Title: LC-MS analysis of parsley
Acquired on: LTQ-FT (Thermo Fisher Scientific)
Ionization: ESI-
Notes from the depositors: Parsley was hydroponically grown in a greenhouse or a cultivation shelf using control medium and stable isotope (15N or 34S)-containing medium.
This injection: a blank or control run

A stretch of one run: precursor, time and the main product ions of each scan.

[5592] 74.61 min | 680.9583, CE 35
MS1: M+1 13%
<masses>280.9948 330.9614 351.7202 481.1992 616.7551 633.9706 634.7547 636.2254 638.0231 663.2682</masses>
<heights>65 48 68 37 49 31 63 100 83 34</heights>

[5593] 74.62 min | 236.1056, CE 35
<masses>145.8741 178.1549 189.9822 192.1085 218.1042</masses>
<heights>4 4 5 82 100</heights>

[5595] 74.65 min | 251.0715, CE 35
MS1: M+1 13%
<masses>169.0048 180.0511 195.1968 206.1958 207.2136 208.1702 209.1256 223.1996 224.0813 236.1605</masses>
<heights>9 11 7 11 49 100 26 70 36 17</heights>

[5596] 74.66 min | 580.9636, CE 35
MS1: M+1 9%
<masses>281.1675 319.1453 331.1978 380.9490 431.3023 521.3223 534.9505 537.3627 562.3002 563.7843</masses>
<heights>79 23 100 83 17 19 34 26 22 26</heights>

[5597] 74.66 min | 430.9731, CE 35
<masses>281.0121 384.0517 385.2339 386.3303 387.0633 395.1671 403.2450 412.2658 413.3064 415.3980</masses>
<heights>64 23 37 53 24 78 32 78 100 47</heights>

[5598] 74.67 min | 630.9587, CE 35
<masses>281.1486 381.1276 431.2876 481.1738 533.0756 534.3734 537.4711 555.5304 556.7864 612.4217</masses>
<heights>62 100 66 52 49 56 57 52 59 54</heights>

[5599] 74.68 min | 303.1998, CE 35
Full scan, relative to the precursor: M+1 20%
<masses>285.2271 287.1488</masses>
<heights>100 3</heights>

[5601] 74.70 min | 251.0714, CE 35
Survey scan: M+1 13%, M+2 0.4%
<masses>102.0830 169.9285 180.1272 195.9086 207.1095 208.0951 209.0321 222.0118 223.2652 234.0484</masses>
<heights>10 11 19 17 45 100 21 56 87 12</heights>

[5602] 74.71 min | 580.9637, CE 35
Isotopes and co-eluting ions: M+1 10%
<masses>268.8932 281.0650 318.9050 331.1307 381.0883 519.4133 524.2762 535.7552 537.6077 562.4880</masses>
<heights>17 38 27 49 100 16 17 23 34 25</heights>

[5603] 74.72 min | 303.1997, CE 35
<masses>285.2862</masses>
<heights>100</heights>

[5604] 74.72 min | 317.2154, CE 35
<masses>273.0656 299.2122</masses>
<heights>3 100</heights>

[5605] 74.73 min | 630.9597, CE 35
<masses>331.2079 381.0652 382.1050 430.9289 483.5272 508.1071 574.6050 585.0659 593.1385 613.1298</masses>
<heights>48 100 49 62 37 82 39 44 33 54</heights>

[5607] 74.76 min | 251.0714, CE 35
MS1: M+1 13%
<masses>179.0181 183.1474 184.1803 206.1183 207.2020 208.1519 208.9930 222.0318 224.1360 233.9735</masses>
<heights>14 18 13 14 47 100 24 12 32 15</heights>

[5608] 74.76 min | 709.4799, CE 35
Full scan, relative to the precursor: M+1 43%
<masses>279.2796 280.3414 447.4331 448.4643 458.2786 604.5695</masses>
<heights>100 48 17 13 4 3</heights>

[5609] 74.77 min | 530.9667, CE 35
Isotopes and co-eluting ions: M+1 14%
<masses>269.0052 281.0638 331.1414 434.1974 435.3551 479.3736 485.2187 486.4362 494.1428 512.6064</masses>
<heights>69 60 100 63 57 52 96 51 53 95</heights>

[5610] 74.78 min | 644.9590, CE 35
<masses>581.0948 600.4942 608.3224 627.3913</masses>
<heights>100 3 6 5</heights>

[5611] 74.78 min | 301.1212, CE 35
<masses>144.8914 233.0567 235.1589 239.2896 243.0660 254.7969 257.0974 264.1068 282.2547 283.1982</masses>
<heights>7 10 6 14 6 7 38 6 15 100</heights>

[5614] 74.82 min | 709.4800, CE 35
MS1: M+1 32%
<masses>279.2344 447.2433 448.4731 691.6167</masses>
<heights>100 10 5 5</heights>

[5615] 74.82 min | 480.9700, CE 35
<masses>281.0788 331.1296 409.1823 413.0085 419.4640 434.2278 435.0687 445.0702 452.5359 462.9719</masses>
<heights>100 59 17 17 19 33 32 22 16 77</heights>

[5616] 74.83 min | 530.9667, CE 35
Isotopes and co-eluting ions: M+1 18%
<masses>270.1567 280.9238 330.9896 381.9794 434.2606 473.3947 484.3705 494.5092 511.1268 513.4951</masses>
<heights>19 33 100 25 24 23 35 21 24 47</heights>

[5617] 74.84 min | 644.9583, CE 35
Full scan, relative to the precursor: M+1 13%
<masses>581.0004 601.1088 608.4415 625.2271</masses>
<heights>100 4 5 5</heights>

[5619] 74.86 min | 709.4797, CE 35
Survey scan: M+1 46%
<masses>279.2874 448.1688 458.4794 695.5110</masses>
<heights>100 11 3 4</heights>

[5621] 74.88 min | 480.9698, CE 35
<masses>168.9189 218.9056 281.0645 330.9697 351.3375 434.3207 439.1967 445.2901 462.2819 463.2657</masses>
<heights>96 33 100 85 62 46 29 36 86 91</heights>

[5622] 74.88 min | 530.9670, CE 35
<masses>218.9013 280.9969 331.1678 434.3243 470.3688 485.2003 487.4240 494.1135 511.0770 515.2729</masses>
<heights>30 51 100 52 29 28 53 39 41 39</heights>

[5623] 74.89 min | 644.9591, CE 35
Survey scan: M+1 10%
<masses>581.0435</masses>
<heights>100</heights>

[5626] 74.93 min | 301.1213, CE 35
<masses>213.0247 243.1971 256.2957 257.1389 259.2195 265.0846 273.3064 282.2312 283.2923 285.1173</masses>
<heights>6 10 15 18 12 6 9 6 100 10</heights>

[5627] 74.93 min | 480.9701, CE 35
<masses>169.0089 218.9383 281.0949 331.1416 339.3643 434.1221 435.4701 444.3304 461.4556 463.1981</masses>
<heights>52 34 87 95 28 43 27 33 29 100</heights>

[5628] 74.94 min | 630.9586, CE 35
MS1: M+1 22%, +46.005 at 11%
<masses>281.0148 380.9903 430.9599 481.1565 485.3270 542.5935 560.9087 584.5179 585.3360 611.9546</masses>
<heights>100 73 58 42 38 38 62 39 40 38</heights>

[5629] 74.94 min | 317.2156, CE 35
<masses>273.2383 299.2109</masses>
<heights>3 100</heights>

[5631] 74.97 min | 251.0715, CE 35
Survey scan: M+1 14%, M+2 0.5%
<masses>149.1107 183.1468 207.1929 208.1054 209.0483 222.1540 223.1862 224.2186 230.7490</masses>
<heights>12 13 61 45 11 44 100 6 7</heights>

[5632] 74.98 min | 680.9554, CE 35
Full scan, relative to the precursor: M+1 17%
<masses>281.0265 331.3163 431.1619 480.9116 597.0712 635.2719 636.2588 645.4586 663.3139 671.7296</masses>
<heights>89 85 54 53 41 42 46 49 41 100</heights>

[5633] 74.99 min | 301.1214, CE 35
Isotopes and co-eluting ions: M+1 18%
<masses>194.9719 243.1313 255.1640 263.0610 265.0807 267.0661 273.1692 283.1786 284.1843 285.2455</masses>
<heights>3 5 4 4 3 4 9 100 3 5</heights>

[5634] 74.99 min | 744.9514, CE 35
<masses>255.1691 256.2513 279.3040 414.0529 507.2612 508.3181 509.3994 681.0279 701.1025 726.4621</masses>
<heights>10 5 9 5 72 100 10 92 7 5</heights>

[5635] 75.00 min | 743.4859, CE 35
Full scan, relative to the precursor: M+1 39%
<masses>256.1563 280.3484 507.1866 508.3230 509.3294 680.9658 687.5153 699.2607 701.1200 727.4266</masses>
<heights>4 4 13 33 20 100 4 11 4 7</heights>

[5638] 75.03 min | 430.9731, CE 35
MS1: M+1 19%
<masses>169.0177 170.1302 281.1315 345.1347 385.1905 386.4127 387.7948 394.1250 412.3075 413.2583</masses>
<heights>56 31 100 32 34 36 72 82 56 98</heights>

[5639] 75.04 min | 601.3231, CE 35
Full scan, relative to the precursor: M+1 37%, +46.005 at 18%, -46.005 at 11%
<masses>187.1155 431.2922 541.2673 555.1682 581.0524 583.2454</masses>
<heights>5 100 3 4 3 4</heights>

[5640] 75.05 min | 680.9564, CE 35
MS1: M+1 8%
<masses>331.1216 423.3439 531.9348 616.9739 623.5462 636.6942 637.3224 645.1570 663.2436 665.7109</masses>
<heights>59 37 61 71 46 100 41 29 53 29</heights>

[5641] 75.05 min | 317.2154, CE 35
<masses>299.3005</masses>
<heights>100</heights>

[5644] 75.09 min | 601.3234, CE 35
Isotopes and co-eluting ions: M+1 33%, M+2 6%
<masses>187.1758 261.2097 431.3303 581.0878 583.3976</masses>
<heights>7 6 100 5 10</heights>

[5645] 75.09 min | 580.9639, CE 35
<masses>218.8827 281.0883 319.0739 331.1485 380.9649 431.2017 484.0635 534.8842 562.7473 571.2846</masses>
<heights>32 64 39 64 45 100 37 49 30 34</heights>

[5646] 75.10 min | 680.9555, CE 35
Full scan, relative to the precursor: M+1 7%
<masses>280.8111 331.1645 380.9169 431.0776 481.0468 634.1899 636.2706 660.6357 662.1104 662.7579</masses>
<heights>41 36 52 52 100 52 32 42 28 43</heights>

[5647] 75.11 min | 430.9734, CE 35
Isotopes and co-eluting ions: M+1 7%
<masses>143.0992 168.9719 187.1306 281.0008 363.0390 371.1208 385.2181 386.7519 394.0712 412.3082</masses>
<heights>31 93 42 100 44 38 81 33 30 70</heights>

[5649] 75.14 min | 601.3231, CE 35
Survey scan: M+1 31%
<masses>187.1740 261.1696 431.2662 583.2144</masses>
<heights>10 7 100 9</heights>

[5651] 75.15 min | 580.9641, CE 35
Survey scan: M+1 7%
<masses>280.9529 319.1516 330.9992 380.9159 430.9614 521.0908 535.1009 536.4764 562.2964 563.4882</masses>
<heights>100 28 41 95 28 27 45 37 16 44</heights>

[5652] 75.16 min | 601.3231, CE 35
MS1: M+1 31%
<masses>187.1629 188.1786 260.8951 431.4165 432.3375 556.1099 584.3245</masses>
<heights>6 3 4 43 100 13 14</heights>

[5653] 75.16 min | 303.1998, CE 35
<masses>285.2784</masses>
<heights>100</heights>

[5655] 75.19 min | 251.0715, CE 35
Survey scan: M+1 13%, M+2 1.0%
<masses>151.0342 180.2010 193.8722 207.0987 208.1493 209.1614 210.0936 222.1527 223.1770 224.1217</masses>
<heights>12 12 9 50 100 57 22 18 65 22</heights>

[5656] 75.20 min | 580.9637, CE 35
<masses>169.0079 269.0861 280.9217 319.1830 331.0680 381.1490 497.2321 533.9077 534.8475 562.1936</masses>
<heights>28 26 100 38 91 56 23 30 23 23</heights>

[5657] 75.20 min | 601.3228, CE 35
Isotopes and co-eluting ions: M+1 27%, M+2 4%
<masses>187.2074 188.0554 261.1816 431.2479 432.3203 432.9694 556.1921 584.4239</masses>
<heights>7 5 7 40 100 4 9 26</heights>

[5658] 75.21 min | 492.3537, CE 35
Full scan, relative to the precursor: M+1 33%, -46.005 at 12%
<masses>236.2112 293.1014 373.9102 423.7398 446.3122 448.2000 454.2802 456.2168 457.2852 474.2276</masses>
<heights>4 4 6 5 38 6 53 100 8 9</heights>

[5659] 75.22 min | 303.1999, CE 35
<masses>285.2150 287.1611</masses>
<heights>100 3</heights>

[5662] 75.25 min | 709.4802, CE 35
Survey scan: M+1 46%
<masses>279.2856 280.2344 448.3931 626.1258 638.7333 664.0768 690.0103</masses>
<heights>100 40 5 4 5 5 3</heights>

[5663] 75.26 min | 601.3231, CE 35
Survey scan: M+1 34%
<masses>187.1682 188.0696 261.1684 431.2864 432.3284 556.0593 583.9501</masses>
<heights>8 7 7 23 100 4 8</heights>

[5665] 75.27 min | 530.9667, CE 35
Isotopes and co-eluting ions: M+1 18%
<masses>218.9668 281.0821 331.0555 381.1708 484.7681 486.1809 493.2764 494.3640 512.3069 513.3629</masses>
<heights>31 72 100 45 42 40 18 28 27 31</heights>

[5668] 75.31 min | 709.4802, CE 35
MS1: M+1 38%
<masses>279.2585 280.3448 447.5497 448.3572 486.1636 664.1607</masses>
<heights>100 33 6 7 5 5</heights>

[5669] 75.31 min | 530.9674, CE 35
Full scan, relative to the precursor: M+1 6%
<masses>219.0202 269.1920 281.0427 331.1025 381.1749 484.1585 486.5519 487.3620 494.3366 512.3154</masses>
<heights>29 57 100 81 54 50 29 34 44 43</heights>

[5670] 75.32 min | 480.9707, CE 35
<masses>169.0129 245.0337 281.0122 331.0453 419.4443 437.3778 441.2785 445.3672 463.1776 464.4781</masses>
<heights>100 48 90 77 32 85 46 34 65 36</heights>

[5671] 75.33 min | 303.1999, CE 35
<masses>285.2399</masses>
<heights>100</heights>

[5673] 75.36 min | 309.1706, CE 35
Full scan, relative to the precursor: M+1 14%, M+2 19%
<masses>162.1382 167.1195 183.1524 209.0110 219.1779 237.1667 263.1852 265.1941 281.1822 291.2288</masses>
<heights>8 9 9 77 96 11 7 23 100 17</heights>

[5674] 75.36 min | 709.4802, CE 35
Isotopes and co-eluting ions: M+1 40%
<masses>279.2611 280.2814 447.3132 663.9467 690.1503 692.5109</masses>
<heights>100 42 8 6 6 4</heights>

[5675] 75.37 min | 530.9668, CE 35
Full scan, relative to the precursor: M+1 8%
<masses>269.0381 281.1106 330.9990 382.3625 473.1165 484.2479 485.1509 495.2130 513.4595 515.7349</masses>
<heights>39 39 100 18 19 18 17 19 24 17</heights>

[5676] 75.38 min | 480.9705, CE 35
<masses>168.9781 219.0635 231.0377 281.0880 330.9534 423.3219 435.2718 436.3322 437.4051 463.3833</masses>
<heights>40 34 28 100 86 36 28 23 57 24</heights>

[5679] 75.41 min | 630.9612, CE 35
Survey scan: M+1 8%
<masses>281.0613 300.8610 331.1487 381.0027 447.6566 573.1524 585.5677 587.5084 611.0712 613.2967</masses>
<heights>86 72 62 54 42 53 49 61 44 100</heights>

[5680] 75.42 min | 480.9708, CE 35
<masses>219.0221 245.0905 281.1257 343.2707 413.0782 435.2035 437.3126 444.8849 461.2452 463.1788</masses>
<heights>34 35 80 37 41 40 100 71 79 71</heights>

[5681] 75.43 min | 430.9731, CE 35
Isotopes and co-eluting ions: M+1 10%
<masses>169.0356 231.0379 281.1039 342.0533 394.2343 411.9284 412.7282 413.4082 414.1593 415.2500</masses>
<heights>100 24 36 24 56 31 22 76 27 34</heights>

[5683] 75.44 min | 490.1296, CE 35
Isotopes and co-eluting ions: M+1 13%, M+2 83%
<masses>444.0635 445.9438 452.1887 454.2514 472.2985</masses>
<heights>10 3 4 100 6</heights>

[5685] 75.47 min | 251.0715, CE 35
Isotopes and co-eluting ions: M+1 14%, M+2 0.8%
<masses>149.0816 179.0284 207.1265 208.1362 209.0701 222.1878 223.0872 232.9520 235.1716 251.0734</masses>
<heights>1 1 7 5 3 6 12 2 1 100</heights>

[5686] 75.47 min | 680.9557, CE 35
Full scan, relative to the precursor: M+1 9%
<masses>331.0607 431.0206 474.0493 481.1756 550.8268 552.3521 609.2487 612.5366 660.9644 662.8423</masses>
<heights>51 100 46 62 72 44 41 53 48 53</heights>

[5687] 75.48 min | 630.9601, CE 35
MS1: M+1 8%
<masses>330.9391 381.1577 431.3074 471.0895 558.6877 584.1416 585.1478 587.4731 611.0469 612.2759</masses>
<heights>20 34 15 21 15 37 100 53 15 71</heights>

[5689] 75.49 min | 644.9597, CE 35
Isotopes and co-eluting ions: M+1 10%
<masses>581.0959 598.6604 601.4769 608.4120 625.0451</masses>
<heights>100 3 4 3 4</heights>

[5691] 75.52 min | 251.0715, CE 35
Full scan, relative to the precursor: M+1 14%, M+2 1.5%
<masses>165.1796 179.1091 179.9216 194.0372 206.0910 207.1603 208.1473 209.0780 222.1535 223.1248</masses>
<heights>15 9 8 9 21 74 39 15 37 100</heights>

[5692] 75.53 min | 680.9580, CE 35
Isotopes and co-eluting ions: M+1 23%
<masses>273.2496 331.1620 350.2444 381.0320 431.3606 531.0106 617.0131 623.1577 635.0169 635.8329</masses>
<heights>36 100 63 43 71 36 53 37 49 33</heights>

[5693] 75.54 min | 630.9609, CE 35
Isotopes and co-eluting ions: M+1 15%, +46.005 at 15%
<masses>280.9863 331.0256 381.1811 431.1329 584.9434 586.7296 597.5671 607.6957 612.3936 621.5822</masses>
<heights>64 22 45 21 100 16 21 46 22 23</heights>

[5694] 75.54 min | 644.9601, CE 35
<masses>581.0389 598.8768 600.3309 608.1462 624.9840</masses>
<heights>100 6 3 5 3</heights>

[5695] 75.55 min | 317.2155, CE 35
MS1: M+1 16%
<masses>273.0964 299.2430</masses>
<heights>3 100</heights>

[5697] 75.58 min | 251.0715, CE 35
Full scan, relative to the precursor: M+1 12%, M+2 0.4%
<masses>179.0094 182.8741 206.1955 207.1147 208.1312 209.0432 222.0992 223.1233 233.1909 235.1195</masses>
<heights>18 27 46 100 82 28 26 80 19 12</heights>

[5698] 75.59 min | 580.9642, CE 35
<masses>169.0745 281.0991 381.2076 466.3055 507.5491 535.1351 536.4543 558.2264 562.8486 563.6199</masses>
<heights>28 100 50 27 21 33 38 34 56 25</heights>

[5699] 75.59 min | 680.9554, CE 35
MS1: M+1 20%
<masses>281.0442 342.8363 369.2028 480.8790 564.9346 604.5895 636.7623 637.3972 662.4044 663.1561</masses>
<heights>28 30 30 31 46 35 66 39 100 78</heights>

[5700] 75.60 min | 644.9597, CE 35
<masses>581.0382</masses>
<heights>100</heights>

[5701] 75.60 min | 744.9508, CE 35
<masses>277.2385 279.3175 280.2032 487.4296 507.3204 508.3600 509.3156 664.6247 681.0421 725.0636</masses>
<heights>4 10 13 4 64 100 14 5 81 4</heights>

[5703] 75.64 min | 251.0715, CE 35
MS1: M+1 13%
<masses>116.9565 165.0959 206.1173 207.9946 209.1415 217.0689 223.2115 224.1900 234.1149 237.1513</masses>
<heights>9 14 31 91 33 20 38 100 25 49</heights>

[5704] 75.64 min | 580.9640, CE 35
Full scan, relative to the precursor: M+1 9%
<masses>280.9675 318.9829 331.0538 381.1237 479.2381 512.4593 537.2640 560.0491 561.1884 562.3837</masses>
<heights>100 35 62 60 76 41 48 53 72 38</heights>

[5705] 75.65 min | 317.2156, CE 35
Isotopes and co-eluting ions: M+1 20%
<masses>299.3414</masses>
<heights>100</heights>

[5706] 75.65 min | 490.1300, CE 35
<masses>443.0113 444.3446 454.1587 471.2424 472.2157</masses>
<heights>5 13 100 11 11</heights>

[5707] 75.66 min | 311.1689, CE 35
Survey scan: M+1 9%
<masses>182.9996 184.0508 197.0730 226.0256 243.1700 249.1976 253.1099 267.2311 282.2195 293.1003</masses>
<heights>100 18 9 4 7 9 6 17 8 47</heights>

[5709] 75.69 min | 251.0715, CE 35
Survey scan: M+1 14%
<masses>149.0382 150.0175 150.8902 189.9558 208.1761 209.2479 224.1378 225.2355 233.9585 236.1254</masses>
<heights>11 11 12 12 100 19 38 9 14 14</heights>

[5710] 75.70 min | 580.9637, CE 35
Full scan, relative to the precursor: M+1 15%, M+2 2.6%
<masses>280.9717 319.1942 331.0299 339.2927 381.1515 409.2789 431.1186 544.3293 562.9955 563.6496</masses>
<heights>81 58 75 43 92 48 100 39 46 47</heights>

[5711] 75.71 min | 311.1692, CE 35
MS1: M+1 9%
<masses>182.9981 184.1106 198.0961 239.1620 239.9923 243.0120 253.3163 265.0294 267.3187 293.2162</masses>
<heights>100 21 7 6 5 5 4 4 25 46</heights>

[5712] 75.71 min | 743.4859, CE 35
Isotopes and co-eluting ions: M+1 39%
<masses>507.3737 508.3627 509.2661 681.0219 699.5235 701.4113 714.1580 725.1166</masses>
<heights>18 28 25 100 5 4 3 4</heights>

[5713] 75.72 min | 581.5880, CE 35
<masses>269.2724 281.0218 330.9594 381.0035 423.2610 431.2518 537.5714 545.4965 551.5980 563.2133</masses>
<heights>51 79 72 100 35 33 28 26 42 30</heights>

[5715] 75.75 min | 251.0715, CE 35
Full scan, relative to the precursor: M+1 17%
<masses>152.1297 183.1721 184.0127 190.1769 194.9239 207.0330 208.2061 224.2087 234.0191 235.9874</masses>
<heights>35 29 12 14 41 58 100 81 62 37</heights>

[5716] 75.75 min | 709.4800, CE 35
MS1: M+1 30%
<masses>279.2286 280.2561 447.1724 562.9750 581.1799 666.1585 676.1263 691.8484</masses>
<heights>100 52 13 3 4 3 4 7</heights>

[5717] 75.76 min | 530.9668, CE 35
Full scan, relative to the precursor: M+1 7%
<masses>218.9678 331.0418 380.8755 468.3677 471.3136 487.0350 494.3645 496.7599 512.2715 513.2492</masses>
<heights>35 100 67 31 34 62 38 30 71 66</heights>

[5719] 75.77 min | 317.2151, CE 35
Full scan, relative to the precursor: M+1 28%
<masses>299.2677 301.2883</masses>
<heights>100 4</heights>

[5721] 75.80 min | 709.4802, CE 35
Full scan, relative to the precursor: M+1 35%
<masses>279.2640 280.3120 447.2266 448.0940 665.6174 691.8083</masses>
<heights>100 50 7 6 5 3</heights>

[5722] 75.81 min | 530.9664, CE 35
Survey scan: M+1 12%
<masses>168.9424 281.1016 331.2526 381.0831 403.2452 435.3336 468.3472 494.2444 495.5659 512.3445</masses>
<heights>35 82 85 90 40 38 37 67 37 100</heights>

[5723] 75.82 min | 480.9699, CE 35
<masses>169.0456 219.0462 245.1437 280.9763 331.1385 421.3016 434.3523 437.3178 462.1587 463.5052</masses>
<heights>48 25 24 50 100 30 19 47 35 58</heights>

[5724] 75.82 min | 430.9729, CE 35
<masses>168.9668 281.0710 357.1510 371.3758 385.2156 386.3553 387.7888 404.1292 412.3754 413.3008</masses>
<heights>48 49 28 21 50 53 20 24 100 38</heights>

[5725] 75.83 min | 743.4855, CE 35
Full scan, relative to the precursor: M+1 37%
<masses>279.2607 507.3271 508.3986 509.4828 680.9370 699.7532 725.1862 727.2426</masses>
<heights>4 9 24 10 100 5 4 4</heights>

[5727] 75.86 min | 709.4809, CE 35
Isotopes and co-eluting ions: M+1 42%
<masses>279.2904 280.3356 447.2300 448.3356</masses>
<heights>100 34 12 6</heights>

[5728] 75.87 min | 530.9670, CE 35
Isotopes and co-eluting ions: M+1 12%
<masses>242.9116 265.2852 281.0786 331.0796 381.1310 484.9261 486.2509 511.1325 512.1024 513.0877</masses>
<heights>14 17 42 100 17 20 19 26 19 17</heights>

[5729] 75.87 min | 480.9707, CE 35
<masses>281.0117 331.1635 381.1718 418.3979 419.4017 435.2072 437.1104 444.0630 445.3521 463.5312</masses>
<heights>95 100 28 31 38 28 59 50 62 67</heights>

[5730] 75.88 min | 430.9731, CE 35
<masses>168.8752 279.1935 281.0882 283.0858 345.1098 371.4064 384.9556 412.3769 413.3242 415.2545</masses>
<heights>96 28 94 32 33 28 78 80 100 39</heights>

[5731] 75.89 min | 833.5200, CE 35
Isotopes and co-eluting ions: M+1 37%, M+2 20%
<masses>255.0998 328.9117 391.2178 553.3719 571.5212 577.4426 585.4879 616.3038 773.2350 785.8587</masses>
<heights>18 8 23 100 11 11 11 9 15 16</heights>

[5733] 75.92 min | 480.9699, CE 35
<masses>168.9195 280.9484 413.0147 423.5046 434.7310 436.4835 437.3572 461.1301 462.4534 463.5406</masses>
<heights>45 100 34 39 26 46 69 42 46 76</heights>

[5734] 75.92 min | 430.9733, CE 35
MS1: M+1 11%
<masses>169.0204 280.9197 283.1713 317.1119 386.3165 387.2211 394.4117 412.2425 413.0787 415.0433</masses>
<heights>37 84 28 19 74 100 22 36 91 31</heights>

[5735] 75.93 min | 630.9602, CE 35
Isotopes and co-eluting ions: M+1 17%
<masses>281.0455 331.0583 369.0600 430.9431 484.3138 537.5412 587.1733 601.0685 612.3193 612.9413</masses>
<heights>28 100 27 93 70 38 28 29 48 58</heights>

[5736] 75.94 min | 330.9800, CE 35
<masses>270.0457 287.1800 301.3743 313.3835 315.3224</masses>
<heights>4 11 4 100 6</heights>

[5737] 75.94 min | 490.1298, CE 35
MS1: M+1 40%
<masses>343.2167 425.7421 430.2996 433.1469 434.2713 445.3372 446.3968 454.2729 456.1975 474.3128</masses>
<heights>6 4 6 4 4 29 21 40 100 10</heights>

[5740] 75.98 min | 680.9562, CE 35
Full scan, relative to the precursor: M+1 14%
<masses>281.1281 368.8904 381.0770 420.4355 564.8075 619.2789 641.1185 658.3283 660.9205 663.2882</masses>
<heights>51 54 92 100 48 50 32 80 62 45</heights>

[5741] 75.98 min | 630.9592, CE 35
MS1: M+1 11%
<masses>431.0586 445.4218 460.4795 485.3494 583.0988 586.4270 587.0535 593.1154 612.1552 622.1501</masses>
<heights>54 59 43 72 47 51 48 100 42 53</heights>

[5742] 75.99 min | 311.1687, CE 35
<masses>169.8539 182.9506 184.1016 197.0340 198.0091 242.9466 253.1058 267.1719 290.9904 293.1815</masses>
<heights>9 100 18 17 9 10 8 12 9 81</heights>

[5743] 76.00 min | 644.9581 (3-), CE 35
<masses>557.5201 580.9157 624.7730 626.3459 627.3560</masses>
<heights>3 100 4 4 6</heights>

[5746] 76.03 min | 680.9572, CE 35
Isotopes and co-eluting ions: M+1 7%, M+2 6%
<masses>275.1703 331.0817 473.1403 481.1114 490.3533 585.0715 612.4039 618.2363 648.5112 662.3469</masses>
<heights>51 59 61 87 58 49 83 49 100 98</heights>

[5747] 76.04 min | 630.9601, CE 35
<masses>219.0551 330.9147 369.2357 381.0629 431.2549 534.0115 583.8477 586.6679 594.0729 612.4665</masses>
<heights>29 90 36 24 39 28 52 65 35 100</heights>

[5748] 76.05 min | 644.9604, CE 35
<masses>548.4582 556.8008 581.0027 598.3687</masses>
<heights>3 4 100 8</heights>

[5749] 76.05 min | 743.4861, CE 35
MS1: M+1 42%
<masses>507.3126 508.3102 509.3861 680.9534 701.2538</masses>
<heights>10 14 14 100 4</heights>

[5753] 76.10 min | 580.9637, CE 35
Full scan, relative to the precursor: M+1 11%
<masses>169.0078 269.0975 281.0417 331.0108 381.0707 425.2571 517.8334 518.6282 521.4765 535.1859</masses>
<heights>25 39 100 72 46 22 23 22 26 21</heights>
